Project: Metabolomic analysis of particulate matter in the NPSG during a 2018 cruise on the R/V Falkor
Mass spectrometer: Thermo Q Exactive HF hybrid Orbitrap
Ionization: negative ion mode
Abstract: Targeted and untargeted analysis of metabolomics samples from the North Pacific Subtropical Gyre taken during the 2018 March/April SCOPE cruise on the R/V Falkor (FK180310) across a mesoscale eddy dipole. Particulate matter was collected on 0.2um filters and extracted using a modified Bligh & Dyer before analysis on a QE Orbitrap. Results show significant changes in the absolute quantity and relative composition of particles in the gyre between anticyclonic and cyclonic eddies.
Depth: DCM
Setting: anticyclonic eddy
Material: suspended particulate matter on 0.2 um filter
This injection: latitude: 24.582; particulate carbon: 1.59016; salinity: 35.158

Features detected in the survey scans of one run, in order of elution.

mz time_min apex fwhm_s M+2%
231.087 14.13 8.0e4 6 -
100.039 14.13 8.0e4 9 -
65.013 14.14 5.3e5 6 -
172.062 14.14 1.4e5 11 -
202.073 14.14 9.4e4 5 -
164.046 14.14 8.2e4 13 -
96.969 14.17 6.4e5 82 -
101.034 14.17 1.9e5 6 -
92.959 14.17 1.7e5 47 -
259.119 14.17 1.2e5 49 -
243.124 14.17 1.1e5 13 -
61.017 14.20 3.1e5 12 -
156.942 14.20 1.1e5 13 -
140.965 14.24 3.2e5 37 -
98.966 14.25 2.8e5 49 -
61.009 14.25 1.5e5 29 -
61.027 14.28 2.7e5 15 -
78.918 14.30 1.9e5 32 -
252.921 14.30 1.5e5 38 -
99.044 14.31 1.9e5 90 -
137.035 14.31 1.4e5 7 -
161.046 14.31 1.3e5 25 -
191.056 14.31 1.1e5 27 -
152.046 14.31 1.1e5 5 -
60.974 14.33 1.6e5 18 -
213.073 14.34 1.0e5 9 -
173.082 14.34 8.6e4 6 -
146.072 14.36 1.6e5 11 -
125.035 14.36 1.5e5 13 -
60.870 14.37 4.5e5 5 -
60.957 14.37 2.6e5 11 -
227.349 14.39 1.6e5 12 -
60.975 14.40 1.5e5 4 -
97.065 14.40 8.7e4 11 -
60.870 14.42 4.9e5 6 -
68.013 14.43 6.1e5 5 -
186.078 14.43 2.4e5 12 -
94.913 14.43 1.2e5 16 -
113.060 14.43 8.2e4 10 -
131.035 14.45 6.2e5 4 -
82.029 14.45 5.7e5 4 -
148.051 14.45 5.3e5 5 -
65.013 14.45 5.3e5 7 -
105.045 14.45 5.1e5 4 -
136.051 14.45 5.0e5 5 -
122.035 14.45 4.7e5 6 -
121.051 14.45 4.7e5 10 -
134.035 14.45 4.6e5 5 -
92.024 14.45 4.6e5 5 -
163.062 14.45 4.5e5 5 -
81.045 14.45 4.0e5 5 -
118.040 14.45 3.9e5 5 -
157.051 14.45 3.9e5 4 -
123.055 14.45 3.5e5 6 -
110.035 14.45 3.3e5 4 -
159.067 14.45 3.2e5 13 -
107.024 14.45 3.1e5 13 -
66.009 14.45 3.0e5 16 -
189.078 14.45 2.7e5 12 -
121.040 14.45 2.5e5 14 -
124.051 14.45 2.2e5 16 -
93.008 14.45 2.0e5 5 -
90.009 14.45 2.0e5 21 -
187.062 14.45 1.8e5 22 -
202.073 14.45 1.7e5 6 -
114.019 14.45 1.7e5 9 -
149.046 14.45 1.6e5 24 -
144.056 14.45 1.5e5 21 -
201.077 14.45 1.4e5 68 -
61.009 14.45 1.3e5 12 -
99.019 14.45 1.2e5 27 -
100.039 14.45 9.0e4 7 -
113.035 14.45 8.9e4 5 -
129.091 14.46 1.3e5 91 -
135.056 14.48 7.6e4 9 -
289.130 14.49 1.0e5 25 -
187.097 14.49 8.7e4 26 -
94.963 14.49 7.5e4 5 -
135.982 14.51 9.9e4 13 -
96.976 14.52 8.3e4 7 -
61.009 14.54 1.6e5 6 -
198.078 14.54 1.1e5 5 -
346.872 14.55 1.4e5 63 -
243.124 14.55 1.1e5 16 -
219.088 14.55 7.5e4 18 -
157.015 14.57 1.0e5 25 -
60.967 14.60 3.6e5 6 -
134.960 14.60 1.2e5 49 -
61.002 14.62 4.7e5 12 -
333.156 14.62 9.4e4 6 -
155.999 14.63 1.9e5 34 -
213.073 14.63 8.7e4 6 -
60.870 14.65 3.9e5 13 -
171.138 14.65 1.0e5 24 -
147.067 14.66 2.6e5 5 -
108.019 14.66 1.8e5 5 -
97.040 14.66 9.8e4 5 -
174.940 14.66 7.9e4 10 -
80.916 14.68 2.0e5 26 -
217.108 14.68 7.2e4 8 -
60.974 14.69 1.5e5 8 -
98.965 14.71 1.7e5 9 -
121.040 14.74 2.2e5 12 -
161.046 14.74 1.3e5 12 -
191.056 14.74 1.2e5 16 -
116.928 14.75 3.8e5 76 -
64.000 14.77 1.3e5 9 -
156.942 14.77 1.0e5 19 -
145.051 14.78 6.4e5 6 -
68.013 14.78 5.6e5 7 -
148.051 14.78 4.5e5 6 -
163.062 14.78 3.4e5 5 -
99.019 14.78 1.7e5 17 -
187.062 14.78 1.4e5 5 -
137.035 14.78 1.3e5 18 -
111.019 14.78 1.2e5 5 -
107.024 14.80 2.8e5 11 -
117.018 14.84 1.2e5 38 -
160.978 14.84 6.4e4 7 -
98.966 14.86 1.6e5 10 -
61.005 14.87 1.5e5 7 -
60.870 14.90 6.2e5 7 -
227.349 14.92 2.0e5 19 -
98.966 14.94 2.0e5 11 -
136.076 14.94 8.4e4 9 -
125.899 14.95 1.6e5 37 -
243.124 14.95 1.1e5 15 -
252.921 14.95 8.8e4 4 -
108.019 14.97 1.5e5 6 -
256.947 14.97 1.2e5 17 -
213.073 14.97 1.0e5 8 -
95.979 14.98 1.3e5 51 -
101.023 14.98 1.2e5 16 -
135.982 14.98 9.7e4 13 -
339.904 15.00 2.6e5 23 -
90.009 15.01 3.2e5 13 -
201.077 15.01 2.0e5 13 -
89.013 15.01 2.0e5 7 -
146.071 15.01 1.9e5 50 -
158.035 15.01 8.5e4 7 -
60.870 15.04 4.6e5 5 -
156.942 15.06 9.5e4 11 -
92.024 15.07 6.3e5 9 -
66.009 15.07 5.4e5 11 -
105.045 15.07 4.5e5 10 -
82.040 15.07 4.2e5 5 -
130.040 15.07 3.8e5 17 -
108.019 15.07 3.6e5 5 -
60.967 15.07 3.5e5 15 -
111.055 15.07 3.1e5 5 -
162.067 15.07 2.8e5 15 -
175.062 15.07 2.8e5 8 -
99.019 15.07 2.6e5 9 -
177.077 15.07 2.4e5 9 -
69.008 15.07 2.2e5 7 -
144.056 15.07 2.2e5 26 -
67.029 15.07 1.8e5 8 -
84.008 15.07 1.6e5 43 -
94.004 15.07 1.4e5 5 -
89.023 15.07 1.1e5 10 -
122.035 15.09 5.5e5 10 -
82.029 15.09 5.2e5 5 -
123.055 15.09 3.7e5 10 -
110.035 15.09 3.4e5 5 -
95.024 15.09 3.3e5 9 -
80.964 15.10 4.1e5 22 -
60.870 15.12 4.9e5 16 -
61.027 15.12 2.4e5 49 -
149.994 15.12 9.8e4 20 -
108.056 15.12 8.0e4 10 -
120.019 15.13 1.3e5 7 -
135.055 15.13 1.1e5 10 -
121.051 15.15 4.3e5 8 -
94.913 15.15 1.6e5 9 -
152.046 15.15 1.3e5 7 -
92.959 15.15 1.2e5 20 -
150.959 15.15 9.9e4 15 -
158.007 15.15 9.6e4 15 -
120.056 15.16 6.1e5 20 -
163.062 15.16 4.9e5 9 -
81.045 15.16 4.5e5 10 -
157.051 15.16 4.4e5 21 -
107.024 15.16 3.6e5 10 -
124.051 15.16 3.3e5 4 -
97.040 15.16 2.6e5 23 -
138.066 15.16 2.3e5 9 -
227.349 15.16 1.9e5 26 -
116.024 15.16 1.7e5 24 -
61.003 15.16 1.7e5 9 -
96.008 15.16 1.4e5 11 -
140.046 15.16 1.3e5 4 -
191.056 15.16 1.1e5 26 -
273.135 15.16 9.2e4 13 -
119.060 15.16 8.5e4 8 -
98.966 15.18 2.6e5 7 -
94.963 15.18 8.1e4 7 -
80.011 15.18 7.8e4 9 -
96.056 15.19 1.1e5 25 -
61.017 15.21 4.3e5 7 -
171.138 15.21 7.5e4 9 -
60.957 15.22 2.8e5 9 -
346.872 15.22 9.6e4 8 -
231.088 15.22 9.5e4 14 -
143.070 15.24 1.3e5 45 -
130.040 15.25 3.8e5 5 -
147.067 15.25 2.2e5 20 -
161.046 15.25 1.8e5 9 -
103.039 15.25 8.7e4 9 -
189.078 15.27 2.6e5 20 -
133.040 15.27 1.5e5 54 -
149.962 15.27 1.2e5 30 -
135.982 15.27 9.1e4 9 -
107.024 15.29 5.0e5 9 -
124.051 15.29 3.8e5 5 -
93.008 15.29 2.4e5 8 -
61.009 15.29 1.7e5 62 -
164.046 15.29 1.6e5 22 -
135.055 15.29 1.5e5 32 -
60.979 15.29 1.4e5 10 -
138.030 15.29 1.4e5 13 -
202.073 15.29 1.4e5 34 -
100.039 15.29 1.1e5 10 -
140.046 15.29 1.1e5 6 -
252.921 15.29 8.0e4 5 -
101.023 15.30 1.1e5 7 -
73.028 15.33 1.9e5 111 -
131.035 15.35 6.0e5 10 -
175.062 15.35 4.4e5 9 -
121.040 15.35 3.1e5 9 -
190.073 15.35 1.6e5 41 -
108.056 15.35 1.2e5 10 -
289.130 15.35 1.1e5 16 -
171.138 15.35 8.5e4 26 -
156.942 15.38 1.1e5 23 -
97.065 15.38 9.2e4 5 -
94.963 15.39 8.0e4 6 -
60.870 15.41 5.5e5 5 -
124.051 15.42 4.1e5 4 -
139.050 15.42 1.4e5 15 -
149.994 15.42 7.2e4 12 -
110.024 15.44 1.2e5 8 -
166.054 15.47 1.3e5 50 -
252.921 15.47 1.0e5 7 -
60.974 15.48 1.9e5 65 -
201.077 15.48 1.6e5 37 -
89.023 15.48 1.0e5 6 -
134.960 15.50 1.1e5 57 -
289.130 15.50 1.1e5 6 -
187.062 15.51 2.1e5 7 -
164.046 15.51 1.7e5 12 -
219.088 15.51 8.3e4 7 -
174.940 15.53 1.4e5 9 -
147.029 15.53 1.2e5 51 -
125.899 15.53 9.2e4 27 -
160.979 15.53 7.5e4 8 -
131.035 15.54 6.0e5 6 -
130.040 15.54 4.8e5 9 -
119.024 15.54 2.1e5 6 -
202.073 15.54 1.6e5 17 -
89.013 15.54 1.6e5 6 -
256.947 15.54 1.2e5 9 -
203.093 15.54 9.8e4 9 -
198.078 15.56 2.0e5 24 -
116.024 15.56 1.6e5 14 -
96.056 15.56 1.4e5 13 -
138.030 15.56 1.3e5 13 -
134.071 15.56 1.3e5 21 -
96.911 15.56 1.2e5 7 -
94.029 15.56 1.2e5 10 -
60.870 15.57 5.1e5 12 -
100.039 15.57 1.0e5 8 -
61.027 15.59 2.7e5 21 -
227.346 15.59 1.7e5 35 -
92.959 15.59 1.2e5 18 -
60.966 15.60 5.0e5 3 -
61.017 15.60 4.8e5 4 -
110.043 15.64 1.6e5 15 -
115.075 15.65 3.6e5 36 -
80.011 15.65 1.0e5 10 -
133.984 15.67 5.5e5 118 -
114.935 15.67 1.7e5 9 -
60.974 15.67 1.6e5 16 -
89.023 15.68 1.4e5 6 -
60.979 15.70 1.3e5 22 -
210.078 15.70 7.6e4 8 -
96.976 15.71 7.8e4 7 -
65.013 15.74 5.4e5 12 -
209.009 15.74 1.5e5 26 -
184.062 15.74 1.1e5 10 -
189.078 15.76 2.2e5 5 -
121.040 15.76 2.0e5 10 -
160.051 15.76 1.8e5 6 -
61.010 15.76 1.6e5 42 -
116.024 15.76 1.3e5 5 -
133.059 15.76 9.4e4 6 -
61.018 15.77 3.2e5 7 -
166.061 15.77 1.4e5 9 -
129.091 15.77 1.3e5 54 -
190.073 15.77 1.2e5 9 -
96.911 15.77 9.6e4 7 -
103.039 15.79 6.8e4 5 -
61.010 15.80 1.8e5 20 -
191.057 15.80 1.1e5 7 -
114.935 15.82 2.2e5 16 -
135.982 15.82 1.1e5 15 -
289.130 15.82 8.8e4 14 -
99.925 15.82 7.8e4 11 -
149.994 15.83 7.4e4 6 -
61.027 15.85 2.5e5 9 -
100.039 15.85 1.3e5 14 -
149.962 15.86 1.1e5 16 -
121.028 15.88 1.7e5 68 -
117.928 15.88 1.5e5 29 -
116.933 15.88 1.5e5 70 -
89.023 15.88 1.1e5 16 -
194.905 15.89 1.4e5 34 -
134.960 15.91 1.2e5 38 -
139.050 15.91 1.1e5 13 -
134.071 15.91 1.1e5 8 -
82.029 15.92 6.9e5 7 -
148.051 15.92 6.3e5 5 -
66.009 15.92 5.4e5 6 -
131.035 15.92 4.9e5 5 -
150.066 15.92 4.4e5 5 -
110.035 15.92 4.1e5 5 -
107.024 15.92 4.0e5 5 -
108.019 15.92 3.7e5 6 -
111.055 15.92 3.3e5 15 -
152.046 15.92 2.3e5 8 -
114.019 15.92 2.2e5 7 -
191.975 15.92 2.1e5 89 -
140.046 15.92 1.7e5 7 -
96.008 15.92 1.7e5 13 -
84.008 15.92 1.3e5 21 -
108.056 15.92 1.2e5 9 -
110.043 15.92 1.0e5 14 -
96.056 15.92 9.3e4 9 -
120.056 15.94 6.8e5 4 -
92.024 15.94 6.5e5 5 -
136.051 15.94 6.4e5 5 -
122.035 15.94 5.8e5 4 -
134.035 15.94 5.3e5 5 -
118.040 15.94 5.1e5 5 -
130.040 15.94 4.5e5 5 -
133.051 15.94 4.3e5 5 -
95.024 15.94 3.7e5 5 -
159.067 15.94 3.4e5 4 -
147.067 15.94 2.8e5 5 -
125.035 15.94 2.7e5 6 -
189.078 15.94 2.5e5 6 -
216.089 15.94 2.0e5 4 -
116.024 15.94 1.9e5 6 -
164.046 15.94 1.6e5 5 -
173.082 15.94 1.5e5 7 -
190.073 15.94 1.5e5 7 -
113.034 15.94 1.2e5 9 -
123.019 15.94 1.1e5 7 -
213.149 15.94 1.1e5 7 -
228.089 15.94 9.5e4 6 -
60.870 15.95 4.0e5 7 -
173.045 15.95 2.5e5 17 -
204.089 15.95 8.7e4 5 -
96.969 15.97 4.0e5 31 -
61.027 15.97 2.7e5 13 -
147.029 15.99 1.1e5 16 -
60.956 16.02 2.7e5 22 -
214.081 16.02 7.9e4 9 -
133.984 16.03 5.3e5 20 -
98.955 16.05 3.7e5 4 -
60.974 16.05 1.7e5 23 -
166.054 16.05 1.7e5 28 -
289.130 16.05 1.5e5 12 -
61.010 16.05 1.4e5 10 -
125.899 16.05 1.3e5 7 -
194.930 16.05 1.3e5 6 -
256.947 16.05 1.0e5 9 -
114.935 16.06 2.7e5 9 -
243.124 16.08 1.0e5 9 -
190.974 16.09 4.9e5 271 -
120.019 16.09 8.5e4 5 -
184.062 16.11 9.3e4 7 -
60.870 16.12 6.6e5 8 -
215.092 16.12 1.5e5 27 -
112.936 16.12 1.2e5 12 -
164.082 16.12 7.7e4 14 -
60.957 16.14 2.2e5 6 -
80.011 16.15 9.4e4 17 -
69.008 16.17 1.5e5 6 -
140.046 16.17 9.8e4 6 -
120.056 16.18 3.9e5 4 -
217.108 16.18 8.6e4 6 -
61.009 16.21 1.7e5 37 -
143.070 16.21 1.4e5 48 -
171.138 16.21 1.1e5 22 -
135.982 16.21 8.8e4 11 -
149.962 16.21 6.9e4 5 -
120.056 16.24 7.1e5 5 -
157.051 16.24 6.1e5 4 -
121.051 16.24 5.6e5 7 -
118.040 16.24 5.3e5 9 -
